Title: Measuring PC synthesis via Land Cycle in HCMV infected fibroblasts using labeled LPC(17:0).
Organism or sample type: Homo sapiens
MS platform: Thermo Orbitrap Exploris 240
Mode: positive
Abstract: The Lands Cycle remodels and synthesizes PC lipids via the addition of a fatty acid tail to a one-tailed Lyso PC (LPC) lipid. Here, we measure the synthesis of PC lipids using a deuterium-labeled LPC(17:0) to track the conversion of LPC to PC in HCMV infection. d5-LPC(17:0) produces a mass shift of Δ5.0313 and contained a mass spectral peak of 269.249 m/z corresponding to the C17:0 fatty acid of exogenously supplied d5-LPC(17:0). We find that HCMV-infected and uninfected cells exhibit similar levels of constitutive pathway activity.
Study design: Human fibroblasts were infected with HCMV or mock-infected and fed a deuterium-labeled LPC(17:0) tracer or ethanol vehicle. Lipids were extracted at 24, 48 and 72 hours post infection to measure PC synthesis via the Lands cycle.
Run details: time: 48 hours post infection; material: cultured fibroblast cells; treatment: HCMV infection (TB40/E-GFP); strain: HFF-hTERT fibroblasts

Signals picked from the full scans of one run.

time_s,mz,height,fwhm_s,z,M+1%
153,1237.2094,3.3e5,26,-,-
153,651.0570,2.7e5,16,-,-
154,797.0612,2.1e5,27,-,-
154,472.1687,9.3e4,7,-,-
155,721.0427,1.8e5,8,-,-
155,875.2581,2.7e5,19,-,-
155,484.2543,1.5e5,12,-,-
156,732.5468,6.3e5,22,-,-
156,914.3228,5.2e5,24,1,43
156,427.1387,4.5e5,21,1,26
156,833.2390,3.6e5,19,-,-
156,487.2153,1.8e5,11,-,-
156,677.2428,1.6e5,10,-,-
156,1188.2963,1.5e5,20,-,-
156,762.2184,1.3e5,6,-,-
157,493.1469,1.1e5,6,-,-
157,551.1740,9.9e4,7,-,-
158,837.1908,2.3e5,23,-,-
158,781.0153,1.3e5,4,-,-
158,733.5498,2.2e5,22,-,-
158,1285.1442,1.5e5,9,-,-
158,209.1174,9.9e4,3,-,-
159,777.0043,2.1e5,3,-,-
159,768.9724,1.3e5,13,-,-
159,537.1655,8.2e4,29,-,-
160,390.1700,1.5e5,8,-,-
160,783.0193,1.2e5,16,-,-
160,735.0911,1.1e5,13,-,-
160,798.0644,1.1e5,14,-,-
160,663.0923,1.0e5,14,-,-
160,445.1683,9.1e4,12,-,-
160,711.0141,1.4e5,9,-,-
160,791.0437,1.1e5,17,-,-
160,637.1906,9.1e4,11,-,-
160,472.1687,7.9e4,5,-,-
161,404.2068,1.5e5,12,-,-
161,725.0622,1.0e5,16,-,-
161,381.1672,7.5e4,9,-,-
162,685.0969,1.8e5,9,-,-
162,428.1424,1.1e5,8,-,-
162,721.0429,1.0e5,15,-,-
162,813.2039,1.0e5,13,-,-
162,1261.2249,9.7e4,5,-,-
162,506.1809,9.5e4,11,-,-
163,641.1041,1.6e5,9,-,-
163,865.0486,1.0e5,13,-,-
163,441.2247,2.0e5,12,-,-
163,551.1739,6.9e4,5,-,-
164,371.1013,1.3e5,6,-,-
164,489.1546,1.1e5,10,-,-
164,688.1991,9.4e4,13,-,-
164,452.1033,7.9e4,9,-,-
164,236.1725,5.3e4,13,-,-
165,1296.1753,8.7e4,4,-,-
165,395.2256,7.7e4,5,-,-
165,742.0515,7.5e4,13,-,-
167,208.2059,8.6e4,10,-,-
167,680.2356,6.6e4,14,-,-
167,237.1849,1.6e5,30,-,-
167,769.1764,1.0e5,11,-,-
167,429.0889,7.2e4,4,-,-
167,716.0365,6.6e4,12,-,-
167,835.2380,6.6e4,16,-,-
168,793.0489,1.5e5,16,-,-
168,1067.3012,1.1e5,16,-,-
168,916.3294,8.1e4,10,-,-
169,332.3312,2.9e5,52,-,-
169,789.2123,1.3e5,11,-,-
169,299.0617,8.8e4,12,-,-
169,291.2318,8.4e4,13,-,-
169,1071.2542,6.2e4,15,-,-
169,442.3375,5.9e4,13,-,-
170,790.5887,1.9e5,23,-,-
170,789.0311,6.4e4,9,-,-
170,298.2740,5.3e4,16,-,-
170,781.0150,5.4e4,9,-,-
170,1287.1439,5.3e4,6,-,-
171,855.0200,1.2e5,16,-,-
172,870.2970,2.5e5,14,1,48
172,1066.2976,1.7e5,18,-,-
172,251.2006,7.8e4,26,-,-
172,900.3072,7.7e4,8,-,-
172,791.5922,9.6e4,16,-,-
172,223.0637,7.8e4,72,-,-
172,447.3469,6.6e4,9,-,-
173,287.2007,5.1e4,6,-,-
174,783.0198,6.8e4,6,-,-
174,219.1744,5.5e4,10,-,-
175,1424.3686,5.6e4,3,-,-
175,377.2152,5.2e4,11,-,-
175,1381.3442,6.8e4,8,-,-
175,766.9754,6.5e4,8,-,-
175,788.0352,5.4e4,10,-,-
177,200.2009,1.5e5,37,-,-
177,315.1956,9.0e4,29,-,-
177,1380.3416,5.4e4,13,-,-
178,345.1850,2.5e5,40,-,-
178,817.2211,5.8e4,4,-,-
178,451.3142,5.4e4,14,-,-
178,872.2753,5.3e4,6,-,-
